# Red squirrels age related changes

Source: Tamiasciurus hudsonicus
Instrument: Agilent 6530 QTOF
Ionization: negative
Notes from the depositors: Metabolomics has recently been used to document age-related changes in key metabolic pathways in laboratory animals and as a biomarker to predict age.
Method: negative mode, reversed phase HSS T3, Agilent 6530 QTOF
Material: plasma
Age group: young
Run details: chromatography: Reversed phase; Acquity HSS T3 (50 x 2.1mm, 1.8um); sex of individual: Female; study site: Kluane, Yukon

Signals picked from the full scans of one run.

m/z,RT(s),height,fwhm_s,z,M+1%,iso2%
223.169,1306,1.4e3,4,-,-,-
134.893,1306,4.3e3,150,-,-,-
450.262,1306,2.6e3,3,-,-,-
146.929,1306,1.4e3,43,-,-,-
299.224,1307,3.8e3,4,1,20,-
681.387,1307,1.8e3,5,-,-,-
205.838,1307,1.3e3,4,-,-,-
187.133,1307,2.4e3,3,-,-,-
305.175,1307,2.1e3,3,-,-,-
663.373,1307,1.7e3,4,-,-,-
344.226,1308,4.4e3,4,1,23,-
331.211,1308,2.4e3,3,-,-,-
381.262,1308,2.0e3,5,-,-,-
247.169,1308,1.2e3,4,-,-,-
437.291,1309,7.5e3,3,1,29,8
459.273,1309,6.7e3,4,1,33,-
449.244,1309,3.7e3,3,-,-,-
767.457,1309,2.5e3,4,1,38,-
908.601,1309,1.4e3,4,-,-,-
697.370,1309,1.3e3,7,-,-,-
623.374,1310,1.4e3,5,-,-,-
478.166,1310,1.2e3,4,-,-,-
654.304,1310,6.3e3,4,1,32,12
377.189,1310,6.1e3,3,-,-,-
402.150,1310,3.6e3,3,-,-,-
860.544,1310,3.6e3,3,-,-,-
446.227,1310,3.5e3,4,-,-,-
356.206,1310,3.0e3,3,-,-,-
919.558,1310,2.7e3,3,1,51,-
644.277,1310,2.4e3,2,-,-,-
128.949,1310,2.1e3,23,-,-,-
658.252,1310,1.8e3,4,-,-,-
436.200,1310,1.6e3,4,-,-,-
722.296,1310,1.4e3,3,-,-,-
672.266,1310,1.4e3,4,-,-,-
257.130,1311,7.0e3,4,1,19,38
740.487,1311,6.5e3,3,1,43,-
343.229,1311,5.8e3,3,-,-,-
329.127,1311,5.1e3,3,-,-,-
337.238,1311,4.2e3,3,1,24,-
403.140,1311,3.9e3,4,-,-,-
501.274,1311,3.4e3,4,-,-,-
551.294,1311,3.1e3,4,-,-,-
356.063,1311,3.1e3,3,-,-,-
360.015,1311,3.0e3,3,-,-,-
838.553,1311,2.9e3,4,1,56,-
550.305,1311,2.8e3,4,-,-,-
325.117,1311,2.7e3,3,-,-,-
433.223,1311,2.7e3,5,-,-,-
362.010,1311,2.4e3,3,-,-,-
655.441,1311,2.1e3,3,-,-,-
643.490,1311,2.1e3,3,1,42,-
502.287,1311,1.9e3,3,-,-,-
295.159,1311,1.8e3,3,-,-,-
705.459,1311,1.7e3,3,-,-,-
808.475,1311,1.6e3,3,1,73,-
637.469,1311,1.6e3,3,-,-,-
98.939,1311,1.6e3,35,-,-,-
393.104,1311,1.6e3,3,-,-,-
477.316,1311,1.5e3,6,-,-,-
215.033,1311,1.4e3,16,-,-,-
337.074,1311,1.4e3,5,-,-,-
447.218,1311,1.2e3,5,-,-,-
773.450,1311,1.2e3,2,-,-,-
531.442,1311,1.2e3,4,-,-,-
569.263,1311,1.2e3,4,-,-,-
530.294,1311,1.1e3,3,1,44,-
399.347,1311,5.9e3,3,1,28,-
433.219,1311,2.9e3,5,-,-,-
380.170,1311,2.9e3,4,-,-,-
716.488,1311,2.7e3,4,1,51,-
519.402,1311,2.5e3,3,1,37,-
347.104,1311,2.2e3,5,-,-,-
283.229,1311,2.0e3,5,-,-,-
314.119,1311,1.7e3,3,-,-,-
480.282,1311,1.7e3,3,-,-,-
836.544,1311,1.6e3,5,-,-,-
503.280,1311,1.5e3,5,-,-,-
423.187,1311,1.4e3,4,-,-,-
558.331,1311,1.4e3,2,-,-,-
416.141,1311,1.3e3,3,-,-,-
316.076,1311,1.3e3,3,-,-,-
327.116,1311,1.1e3,3,-,-,-
490.359,1312,5.0e3,4,-,-,-
419.164,1312,3.9e3,3,1,31,37
392.194,1312,2.3e3,2,-,-,-
902.526,1312,1.9e3,3,1,70,36
110.976,1312,1.8e3,105,-,-,-
814.556,1312,1.8e3,3,-,-,-
634.246,1312,1.7e3,6,1,42,-
556.319,1312,1.6e3,4,-,-,-
327.042,1312,1.6e3,5,-,-,-
583.363,1312,1.6e3,2,-,-,-
620.282,1312,1.5e3,4,-,-,-
497.180,1312,1.5e3,2,-,-,-
567.345,1312,1.3e3,5,-,-,-
572.281,1312,1.3e3,3,-,-,-
487.152,1312,1.3e3,2,-,-,-
552.288,1312,7.1e3,7,1,37,40
328.099,1312,5.5e3,5,-,-,-
359.115,1312,4.6e3,3,1,28,-
630.303,1312,3.3e3,7,-,-,-
878.522,1312,2.7e3,3,-,-,-
745.413,1312,2.5e3,3,-,-,-
58.997,1312,2.2e3,3,-,-,-
689.394,1312,1.9e3,3,-,-,-
314.121,1312,1.7e3,5,-,-,-
284.223,1312,1.7e3,3,-,-,-
311.201,1312,1.5e3,3,-,-,-
713.403,1312,1.5e3,3,-,-,-
369.230,1312,1.3e3,4,-,-,-
566.256,1312,1.2e3,4,-,-,-
285.243,1313,3.1e3,5,1,19,-
516.289,1313,2.5e3,3,-,-,-
594.303,1313,1.2e3,3,-,-,-
243.196,1313,4.3e3,3,1,18,-
331.222,1313,4.2e3,6,-,-,-
854.522,1313,3.5e3,2,-,-,-
475.277,1313,1.7e3,6,1,44,-
455.245,1313,1.3e3,3,-,-,-
474.263,1314,5.5e3,7,-,-,-
790.557,1314,3.4e3,6,1,43,-
596.278,1314,3.0e3,3,-,-,-
411.071,1314,2.7e3,3,-,-,-
674.289,1314,2.5e3,3,-,-,-
465.278,1314,2.0e3,6,-,-,-
788.544,1314,1.2e3,4,-,-,-
610.247,1314,4.2e3,5,1,43,-
894.517,1314,3.9e3,3,1,56,-
478.294,1314,3.6e3,7,1,36,-
624.262,1314,3.2e3,5,1,45,-
739.414,1314,3.0e3,2,-,-,-
858.521,1314,2.1e3,5,1,70,-
269.212,1314,1.6e3,7,-,-,-
438.165,1314,1.6e3,3,-,-,-
930.481,1314,1.3e3,4,-,-,-
743.273,1315,4.3e3,4,1,36,15
938.504,1315,3.8e3,5,1,56,24
928.477,1315,3.0e3,4,-,-,-
807.511,1315,1.9e3,3,1,46,-
522.121,1315,1.4e3,3,-,-,-
918.514,1315,1.2e3,4,1,64,-
838.335,1315,4.5e3,3,-,-,-
839.347,1315,4.2e3,4,1,51,21
199.805,1315,3.9e3,2,-,-,-
153.868,1315,3.7e3,3,-,-,-
880.274,1315,3.5e3,3,-,-,-
417.175,1315,3.3e3,3,-,-,-
503.075,1315,2.9e3,4,-,-,-
534.094,1315,2.6e3,4,-,-,-
440.194,1315,2.4e3,4,1,24,-
155.865,1315,2.2e3,3,-,-,-
675.357,1315,2.1e3,3,1,51,-
500.100,1315,1.4e3,3,-,-,-
512.096,1315,1.3e3,3,-,-,-
475.132,1316,4.7e3,3,1,23,-
845.374,1316,4.2e3,5,1,47,-
494.109,1316,3.7e3,3,1,30,-
835.348,1316,2.9e3,3,-,-,-
517.113,1316,2.4e3,5,-,-,-
837.351,1316,1.8e3,3,-,-,-
857.333,1316,1.6e3,3,1,62,61
305.180,1316,1.5e3,4,-,-,-
699.378,1316,1.4e3,14,-,-,-
550.156,1316,1.2e3,4,-,-,-
849.314,1316,1.2e3,3,-,-,-
531.134,1316,4.1e3,4,1,38,17
525.133,1316,2.2e3,4,1,29,47
828.469,1316,2.0e3,3,1,65,-
462.178,1316,1.6e3,4,-,-,-
515.104,1316,1.5e3,4,-,-,-
575.149,1316,1.4e3,5,-,-,-
493.133,1316,1.4e3,4,-,-,-
913.365,1316,1.3e3,4,1,43,-
513.175,1317,7.2e3,5,1,25,-
506.128,1317,5.3e3,5,-,-,-
507.148,1317,4.8e3,5,1,31,-
271.228,1317,4.7e3,3,1,16,-
349.237,1317,3.8e3,3,1,24,-
503.143,1317,2.5e3,6,-,-,-
581.163,1317,2.3e3,5,1,37,-
136.890,1317,1.5e3,8,-,-,-
571.135,1317,1.4e3,5,-,-,-
370.217,1317,1.2e3,6,-,-,-
429.300,1318,5.2e3,3,-,-,-
431.313,1318,2.4e3,4,-,-,-
383.250,1318,1.5e3,4,-,-,-
475.305,1318,3.9e3,3,-,-,-
619.290,1318,2.0e3,14,1,34,-
136.893,1318,1.5e3,4,-,-,-
497.288,1318,1.3e3,4,-,-,-
479.337,1319,4.7e3,3,1,32,-
134.864,1319,1.9e3,5,-,-,-
180.972,1319,1.5e3,11,-,-,-
581.029,1319,1.4e3,3,-,-,-
164.926,1319,1.2e3,4,-,-,-
487.307,1319,1.9e3,5,-,-,-
321.243,1320,4.9e3,3,1,23,-
896.533,1320,4.6e3,3,1,47,24
690.280,1320,2.8e3,4,1,36,46
